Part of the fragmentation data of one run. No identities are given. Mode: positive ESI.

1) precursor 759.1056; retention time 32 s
MZ = { 121.0637,122.0679,123.9929,138.0907,139.0940,142.9121,165.9476,207.9488,268.9216,287.9429,331.9636,393.9721,411.9431,436.3921,455.9874,476.9902,558.0219,594.7214,621.9336,622.0327,623.0281,651.7780 };
relInt = { 236,106,30,270,56,37,49,27,34,28,31,62,27,27,53,31,43,33,40,999,194,32 };

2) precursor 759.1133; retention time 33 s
MZ = { 121.0632,122.0594,138.0890,139.0943,250.9381,351.9654,373.9557,393.9691,413.9673,415.9583,455.9854,457.9875,495.4742,521.9689,531.7730,540.0083,548.9504,558.0275,615.9758,622.0273,623.0311,721.9145 };
relInt = { 507,31,290,30,23,33,27,23,34,41,33,62,38,28,26,70,25,34,26,999,250,25 };

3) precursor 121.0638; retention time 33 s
MZ = { 77.0419,91.0522,95.0493,103.0549,105.0689,121.0645 };
relInt = { 55,86,108,108,49,999 };

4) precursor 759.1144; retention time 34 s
MZ = { 121.0637,138.0915,139.0916,183.9506,200.0956,269.9324,331.9559,335.6555,393.9687,415.9576,455.9770,456.9920,477.9841,514.7995,540.0057,559.0126,579.0119,621.9363,622.0291,622.3090,623.0374,624.0303 };
relInt = { 290,186,38,24,24,42,35,31,31,31,29,30,78,24,60,29,27,28,999,31,188,59 };

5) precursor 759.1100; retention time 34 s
MZ = { 121.0641,138.0902,139.0963,140.0646,246.9260,270.9145,291.9383,306.9470,349.9625,371.9645,413.9805,456.0230,476.0557,477.9886,540.0090,541.0106,558.0365,614.2172,622.0281,623.0404,624.0334 };
relInt = { 217,401,57,27,36,21,26,22,41,22,26,23,22,51,59,28,33,24,999,113,24 };

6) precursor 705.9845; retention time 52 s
MZ = { 89.1053,222.9681,229.9306,246.9314,286.9344,301.9333,322.9475,334.9268,402.9888,548.3633,561.9899,602.0244,604.7712,637.9709,643.8791,643.9234,644.0062,645.0067,647.0336,702.9260,703.9779,705.9929 };
relInt = { 65,73,70,106,62,54,49,68,62,51,68,65,68,57,87,54,999,89,106,70,51,276 };

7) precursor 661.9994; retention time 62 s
MZ = { 229.9559,298.8925,310.1879,317.1809,333.7258,355.2327,447.8125,458.8230,470.8407,487.7384,524.4635,534.2844,540.0062,573.8782,582.1215,607.2736,622.0286,622.0781,659.9855 };
relInt = { 89,76,82,79,82,142,59,66,73,102,92,73,82,119,82,92,112,76,999 };

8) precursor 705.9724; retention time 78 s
MZ = { 80.9458,84.0797,86.0934,287.0988,333.9516,387.9754,430.9064,439.1504,486.4062,497.7391,540.0179,546.6780,562.0157,602.0196,623.0413,644.0078,645.0058,646.0136,671.0906,680.0678,703.9324,705.9825 };
relInt = { 61,75,73,57,66,59,73,48,68,50,43,80,43,198,52,999,123,73,55,48,55,457 };

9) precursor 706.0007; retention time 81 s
MZ = { 86.0948,349.9259,366.8753,430.0135,433.9882,440.2260,518.8240,602.0288,611.1083,622.0268,629.9251,644.0136,645.0210,660.0877,685.9858,686.9863,687.0556,705.9915 };
relInt = { 77,47,44,66,58,50,66,58,50,52,83,999,118,44,58,50,74,454 };

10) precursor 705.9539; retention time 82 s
MZ = { 80.9480,84.9121,242.9679,275.1462,278.0822,332.9344,428.8561,429.3424,453.9914,507.3859,514.7533,539.1714,562.0117,576.0007,588.9473,602.0345,603.8940,607.9936,644.0125,645.0055,670.0378 };
relInt = { 95,76,126,60,101,88,82,69,50,79,76,60,54,91,76,176,57,57,999,202,76 };

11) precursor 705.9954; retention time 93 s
MZ = { 82.9495,252.9359,254.9335,288.8950,292.8771,311.9503,413.9585,477.9900,528.7913,540.0310,540.7617,550.4498,569.4202,602.0218,602.8107,643.9056,644.0111,645.0166,661.8145,677.9910,685.9715,690.5483 };
relInt = { 71,86,71,77,80,56,59,71,83,77,65,77,86,154,112,103,999,213,59,127,86,56 };

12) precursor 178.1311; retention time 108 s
MZ = { 91.0542,119.0333,119.0507,128.9486,130.9664,131.9656,132.0067,149.0020,153.0174,153.9582,158.9576,159.9446,161.0005 };
relInt = { 894,368,999,223,394,237,447,289,315,447,670,342,210 };

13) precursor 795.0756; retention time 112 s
MZ = { 192.0616,390.8207,416.9224,458.0975,541.5295,550.7311,553.7716,599.9471,636.7678,644.0047,645.0140,645.9924,668.6767,675.1821,679.3852,696.9746,704.0589,713.9409,715.9268,729.9197,729.9543,780.3423 };
relInt = { 55,61,103,87,106,58,90,93,52,999,251,74,58,74,68,77,55,58,61,71,97,58 };

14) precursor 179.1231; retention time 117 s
MZ = { 78.9960,91.0533,119.0481,147.0780,165.9653,176.0765 };
relInt = { 138,101,999,74,124,83 };

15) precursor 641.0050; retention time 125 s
MZ = { 261.1031,299.0113,389.9735,403.0551,431.9653,457.9908,526.3887,534.6143,535.1876,561.0967,561.8745,577.9451,621.8734,626.9769,637.9573,641.0037 };
relInt = { 421,421,350,473,386,350,543,543,350,456,508,298,473,298,473,999 };

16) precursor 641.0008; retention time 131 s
MZ = { 239.0741,240.0730,242.9803,257.0017,278.8047,297.9525,306.9735,308.8731,325.0184,328.9973,419.3787,465.9984,488.8724,513.9881,535.9026,544.9289,550.7602,602.0300,609.0202,610.8907,622.0409,641.0044 };
relInt = { 749,824,599,999,649,575,649,575,624,599,774,874,599,899,799,599,599,649,624,699,774,799 };

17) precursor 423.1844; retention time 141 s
MZ = { 116.9888,149.0093,185.0455,191.9570,193.0487,210.9946,220.0177,225.0165,248.9323,249.0623,261.1310,282.9026,315.1432,339.2117,362.9611,363.1331,380.0006,388.1528,391.0201,421.1116,421.2466,423.1859 };
relInt = { 43,59,59,55,86,59,63,41,45,69,125,72,78,49,43,53,51,67,65,116,45,999 };

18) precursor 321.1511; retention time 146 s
MZ = { 142.8588,188.0028,211.9973,232.9393,246.9462,248.1062,279.0083,280.1740,283.0768,303.1418,304.1456,321.1495 };
relInt = { 111,49,77,53,59,118,56,56,59,529,158,999 };

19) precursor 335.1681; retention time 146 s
MZ = { 101.0144,137.0984,148.0369,152.9452,166.1212,167.1187,170.9646,195.1260,234.1476,247.1237,251.1332,253.0855,262.1447,280.1579,298.1678,310.9534,311.1096,316.1790,317.1258,332.2196,333.0589,335.1677 };
relInt = { 50,40,53,38,93,53,50,74,48,44,63,61,107,36,57,48,32,280,92,50,38,999 };

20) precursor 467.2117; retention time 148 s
MZ = { 162.9607,185.0443,189.0046,227.1931,243.0923,259.0621,265.1272,273.9125,284.1174,285.9507,299.0495,305.1575,338.0620,339.9007,366.8584,369.6903,370.9053,443.1691,459.7638,465.1414,465.3163,467.2094 };
relInt = { 33,36,36,35,58,32,42,32,33,33,41,209,54,51,35,33,36,45,41,222,38,999 };

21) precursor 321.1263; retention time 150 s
MZ = { 115.9530,160.0695,163.0298,233.0685,239.1227,261.1317,276.1473,280.0578,290.8878,296.8970,314.3380,319.0716,319.1345,319.2068 };
relInt = { 50,35,37,37,42,32,33,38,33,38,32,40,999,35 };

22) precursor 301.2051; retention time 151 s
MZ = { 89.0585,133.0855,177.1116,195.1207,283.1750,284.1810,285.1798 };
relInt = { 277,261,130,37,999,155,24 };

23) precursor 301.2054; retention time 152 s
MZ = { 89.0580,90.0652,133.0860,134.0888,177.1116,195.1239,239.1486,283.1738,284.1762,285.1757 };
relInt = { 191,20,277,44,88,22,23,999,161,33 };

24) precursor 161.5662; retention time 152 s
MZ = { 81.0682,82.9711,102.0560,115.0829,126.0431,139.0489,139.9803,148.0590 };
relInt = { 291,368,281,252,999,863,252,630 };

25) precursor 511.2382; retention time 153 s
MZ = { 140.9965,154.0585,207.0398,213.9265,245.1247,263.0876,269.0289,301.8375,347.9902,349.1797,350.1805,356.9813,359.2385,401.9847,423.3580,465.0258,487.3146,495.2988,509.1648,511.2355 };
relInt = { 44,42,28,53,47,51,33,33,37,95,47,35,69,53,51,30,42,33,209,999 };

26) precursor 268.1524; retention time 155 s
MZ = { 116.1011,123.0466,132.0511,140.9822,143.0348,145.0385,155.0837,158.0946,164.0815,191.0325,191.0702,199.0746,206.0458,207.0181,207.1099,222.1229,226.1038,228.8005,262.0310,268.1537 };
relInt = { 74,87,80,77,90,127,80,70,87,67,60,64,114,97,57,57,67,90,57,999 };

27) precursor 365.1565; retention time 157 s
MZ = { 101.0670,149.0224,157.0532,205.0986,207.0497,227.0599,233.8711,244.8845,252.0690,259.0836,261.9883,262.1650,271.9601,275.1179,281.0955,305.1550,319.1441,321.0608,339.2221,347.1694,363.1617,365.1578 };
relInt = { 63,41,60,99,46,72,48,55,72,51,39,87,43,48,80,55,55,72,51,60,999,828 };

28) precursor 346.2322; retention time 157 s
MZ = { 89.0589,133.0854,134.0882,177.1126,221.1375,283.1753,327.2011,328.2050,329.2038,344.2249 };
relInt = { 493,457,45,200,53,55,999,259,28,51 };

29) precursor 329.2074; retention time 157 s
MZ = { 89.0585,90.0616,107.0770,117.0868,133.0607,133.0849,134.0880,135.0894,175.1009,177.1126,178.1151,179.1076,221.1379,239.1447,240.1552,265.1644,283.1754,327.2008,329.2087 };
relInt = { 860,89,22,21,45,999,56,32,21,344,66,29,190,71,32,47,54,823,42 };

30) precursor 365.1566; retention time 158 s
MZ = { 305.1543,363.1626,365.1594 };
relInt = { 128,999,341 };

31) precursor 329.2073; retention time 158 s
MZ = { 87.0430,89.0589,90.0592,112.1123,131.0704,133.0848,134.0907,164.0549,177.1111,178.1227,195.1236,221.1394,239.1538,280.8434,283.1756,284.1819,303.1994,309.1613,327.2003 };
relInt = { 55,999,28,24,23,904,85,23,326,60,41,124,56,21,47,29,30,24,699 };

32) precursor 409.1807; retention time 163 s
MZ = { 185.0785,204.9783,207.1727,228.9136,241.1284,267.1013,278.0928,287.0260,302.2713,311.1017,319.1312,339.2177,349.1790,359.2583,363.1704,365.1541,368.8821,370.9971,380.1859,391.1413,407.1925,409.1806 };
relInt = { 38,30,33,33,33,33,47,60,41,30,29,54,33,29,32,33,29,38,30,51,668,999 };

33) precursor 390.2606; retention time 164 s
MZ = { 89.0592,133.0854,134.0876,177.1118,178.1126,221.1369,283.1756,327.1977,371.2276,372.2314,373.2368,388.2529 };
relInt = { 369,413,30,168,23,40,29,21,999,214,30,151 };

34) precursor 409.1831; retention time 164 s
MZ = { 349.1802,407.1902,409.1833 };
relInt = { 129,999,200 };

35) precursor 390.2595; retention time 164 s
MZ = { 87.0439,89.0588,133.0853,177.1118,178.1160,221.1377,265.1660,327.1960,371.2274,372.2321,373.2365,388.2520 };
relInt = { 23,373,364,199,27,74,22,29,999,249,47,198 };

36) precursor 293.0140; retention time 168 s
MZ = { 81.0677,121.1048,124.0795,133.0988,136.9992,190.9143,202.0788,202.1017,270.1908,293.0142 };
relInt = { 55,49,68,43,64,62,36,45,47,999 };

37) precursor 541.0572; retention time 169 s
MZ = { 156.0105,157.0125,271.0320,272.0339,273.0287 };
relInt = { 387,24,999,103,57 };

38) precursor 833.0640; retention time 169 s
MZ = { 271.0330,293.0133,294.0151,295.0097,311.0240,563.0369,564.0414,565.0305 };
relInt = { 31,999,134,75,45,186,36,34 };

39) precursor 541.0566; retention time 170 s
MZ = { 92.0508,116.0282,156.0109,157.0126,158.8440,271.0301,272.0316,273.0305 };
relInt = { 25,32,536,46,22,999,119,99 };

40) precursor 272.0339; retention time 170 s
MZ = { 92.0486,108.0434,116.0262,156.0106,157.0137,158.0077,272.0335 };
relInt = { 133,125,49,999,56,45,89 };

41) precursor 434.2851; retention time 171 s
MZ = { 89.0588,133.0853,134.0877,177.1110,178.1143,195.1218,221.1376,265.1670,309.2003,327.2014,353.2069,371.2337,415.2535,416.2601,417.2597,432.2819,434.2879 };
relInt = { 420,431,23,182,32,25,115,37,33,53,21,32,999,279,43,340,40 };

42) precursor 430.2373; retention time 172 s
MZ = { 87.0418,89.0588,90.0605,103.0372,107.0667,133.0856,134.0865,165.1174,175.0974,177.1132,221.1366,237.0981,251.1442,268.0369,283.1766,328.2115,387.0066,392.4749,413.1283,415.0736,415.2540,416.2647 };
relInt = { 29,561,34,116,29,411,52,30,39,203,82,54,34,36,43,37,34,32,32,30,999,136 };

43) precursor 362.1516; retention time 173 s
MZ = { 135.0456,145.0342,156.0727,191.0706,192.0448,193.0382,213.0853,216.8923,219.0616,222.0776,243.1149,252.0863,261.1050,262.1061,267.9776,318.1631,319.1624,320.3227,342.0655,342.1018,345.1393,362.1490 };
relInt = { 69,56,67,61,141,67,71,58,203,63,61,58,685,169,58,882,246,61,78,61,61,999 };

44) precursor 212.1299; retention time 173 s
MZ = { 93.1037,100.9977,105.0373,121.0312,124.0750,138.0921,141.0704,149.0231,151.0274,158.0126,159.0695,167.0344,169.9233,170.9142,189.0377,195.1255,212.1313 };
relInt = { 45,66,92,139,665,50,50,999,55,55,100,50,68,55,100,63,184 };

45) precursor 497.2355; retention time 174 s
MZ = { 140.0703,185.1372,194.9985,222.9912,223.9891,225.0937,240.9975,248.0891,248.9516,259.0138,275.1104,303.0238,305.1512,319.1050,352.0268,379.0074,382.9430,451.1540,451.2100,477.0598,495.2432,497.2342 };
relInt = { 18,22,23,74,18,18,32,18,16,17,18,27,16,17,18,23,17,18,17,25,274,999 };

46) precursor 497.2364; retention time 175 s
MZ = { 204.9780,223.0025,259.1098,275.1495,301.1219,349.0695,349.0949,356.0930,404.1719,411.1640,436.1074,437.2333,451.2132,495.0843,495.2409,497.2355 };
relInt = { 32,29,20,23,24,23,24,25,22,23,21,66,26,29,999,904 };

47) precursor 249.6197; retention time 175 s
MZ = { 110.0699,115.9495,120.0825,124.9903,145.0194,147.0140,150.0674,161.0652,162.0662,163.0264,183.0719,187.1427,189.0410,204.9393,205.0931,207.0567,218.0987,227.0639,227.1131,232.1067,233.0743 };
relInt = { 230,180,280,288,510,216,151,331,259,561,151,223,654,194,374,266,129,403,496,187,999 };

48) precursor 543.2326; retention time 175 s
MZ = { 117.0887,164.1095,165.0308,183.1034,231.9246,233.0778,244.8853,267.1479,271.0974,313.2127,322.1109,338.9305,351.0764,416.0544,435.1920,438.9525,453.1681,465.1941,497.2295,498.2379,499.2223,543.2324 };
relInt = { 128,80,69,54,57,76,76,73,62,85,78,57,71,59,62,80,57,76,999,208,64,59 };

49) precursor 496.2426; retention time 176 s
MZ = { 99.0789,175.9113,204.0463,217.0992,233.0511,245.0213,248.8728,254.7342,343.6884,346.9173,360.9796,377.0164,394.0692,413.1226,417.9993,437.2357,439.2404,474.9548,478.0018,479.4404,493.3315,496.2447 };
relInt = { 42,47,46,47,29,31,35,31,45,52,42,33,50,39,43,425,37,50,32,31,37,999 };

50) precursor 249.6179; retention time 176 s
MZ = { 89.1017,113.0322,124.0776,132.0570,139.0500,161.0625,163.0225,165.0923,180.9846,182.0871,192.1026,196.0627,196.0900,207.0433,221.0633,227.1058,229.1019,233.0710,234.0716,237.0422,245.1073 };
relInt = { 250,267,192,200,233,500,383,183,208,283,200,225,291,524,216,999,258,591,192,241,166 };

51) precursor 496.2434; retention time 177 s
MZ = { 111.1166,115.0859,216.9936,225.0902,253.0657,257.1010,286.9690,291.0187,294.8789,314.8898,330.9010,353.9643,407.9100,414.2022,437.2323,438.2304,476.1612,477.7469,493.2244,494.0004,494.4985,496.2451 };
relInt = { 42,40,38,40,38,47,51,49,38,51,50,39,51,49,812,54,43,39,49,42,43,999 };

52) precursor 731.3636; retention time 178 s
MZ = { 199.1079,199.1379,277.0421,323.1745,338.9854,404.7786,437.1053,538.1516,547.3274,548.3400,560.2572,569.3117,578.0250,603.5876,605.1441,613.9417,652.0169,653.9661,657.2781,725.4043,729.2998,731.3601 };
relInt = { 72,99,60,75,87,75,90,87,75,78,87,144,66,60,78,63,69,66,75,60,201,999 };

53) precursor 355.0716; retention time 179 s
MZ = { 133.0941,135.0697,149.0155,164.1078,174.0739,175.1332,176.0740,214.0580,239.1065,241.0310,251.0956,251.1287,274.0951,275.9587,277.1169,285.2223,288.9735,301.1220,301.8914,301.9626,353.2345,355.0725 };
relInt = { 87,48,64,48,75,50,68,62,68,60,75,52,52,83,54,66,50,46,44,75,56,999 };

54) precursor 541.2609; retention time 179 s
MZ = { 125.0691,179.0161,220.0856,231.9517,271.0424,357.9608,374.0671,377.0203,384.1654,392.1198,394.0602,425.0934,444.0661,447.1073,480.8222,480.9589,491.1577,497.2192,529.1270,539.2636,539.3093,541.2606 };
relInt = { 22,21,32,20,27,20,41,21,20,20,21,25,27,22,24,21,27,22,28,202,42,999 };

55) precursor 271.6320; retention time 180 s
MZ = { 124.9880,130.9961,145.0172,156.0083,159.0516,163.0244,174.0627,183.0781,189.0447,192.0353,194.9986,196.0871,207.0556,209.0603,218.1007,220.0925,227.0668,227.1045,233.0689,237.1773,249.1185,251.0832 };
relInt = { 64,77,155,123,80,101,80,314,99,72,72,288,266,64,282,117,133,352,528,61,999,274 };

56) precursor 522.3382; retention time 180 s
MZ = { 87.0432,89.0588,131.0696,133.0853,177.1113,221.1380,265.1623,309.1902,353.2156,459.2793,503.3059,504.3103,505.3115,520.3326,522.3373 };
relInt = { 31,286,24,334,185,65,42,28,25,26,999,232,40,950,50 };

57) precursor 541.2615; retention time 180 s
MZ = { 169.1020,194.9205,239.1312,295.8095,308.9795,354.1206,375.0714,394.8828,401.1707,415.1044,418.0146,424.1130,437.2317,443.1191,451.2172,452.1892,464.0798,515.9528,523.0878,537.7274,539.2662,541.2640 };
relInt = { 22,16,25,22,22,20,18,20,18,17,19,17,17,31,20,22,28,17,16,20,559,999 };

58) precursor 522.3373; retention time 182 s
MZ = { 87.0433,89.0591,90.0633,131.0725,133.0850,134.0904,177.1118,178.1143,221.1375,265.1662,309.1923,397.2446,415.2584,459.2733,503.3055,504.3129,505.3032,520.3332,522.3342 };
relInt = { 23,513,20,21,469,53,203,31,78,36,49,21,29,38,936,236,44,999,41 };

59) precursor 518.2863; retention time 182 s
MZ = { 87.0424,89.0594,90.0590,91.0746,103.0365,131.0694,133.0869,147.0672,175.0930,177.1118,178.1162,192.0942,221.1384,311.2094,313.2115,327.2111,353.2143,395.0329,447.0022,503.1595,503.3061,504.3067 };
relInt = { 95,567,40,37,75,39,699,81,56,258,67,40,111,38,37,36,80,34,38,43,999,171 };

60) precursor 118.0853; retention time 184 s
MZ = { 99.0622,118.0850 };
relInt = { 45,999 };

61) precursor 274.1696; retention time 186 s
MZ = { 102.0682,133.0909,135.1041,153.0914,162.9750,187.0660,203.9197,204.0955,248.9109,255.8887,274.1665 };
relInt = { 666,929,526,473,473,543,298,438,315,333,999 };

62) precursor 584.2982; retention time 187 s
MZ = { 87.0530,135.1130,159.1171,317.1230,326.9911,357.2316,363.1490,375.1995,437.2656,453.0375,482.4388,525.2354,525.2853,526.1951,526.2433,526.2840,527.2728,528.1229,566.8677,581.3320,582.7601,584.2965 };
relInt = { 29,29,28,33,25,31,28,35,24,32,23,23,361,37,38,123,51,26,28,68,53,999 };

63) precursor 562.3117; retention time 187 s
MZ = { 87.0428,89.0589,103.0376,131.0726,133.0849,134.0876,175.0973,177.1121,178.1173,221.1380,235.1152,239.1984,265.1693,309.1893,327.2081,367.2007,397.2409,459.2760,485.2904,503.3053,547.3327,548.3437 };
relInt = { 79,690,148,53,629,74,44,332,47,126,61,30,74,85,40,64,36,40,32,43,999,250 };

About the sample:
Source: Homo sapiens
Instrument: maXis impact HD
Extract: 90% ethanol-water
Material: stool (fecal swab)
Method: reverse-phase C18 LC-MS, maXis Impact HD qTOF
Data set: American Gut Phase 1 - Metabolomics
Repository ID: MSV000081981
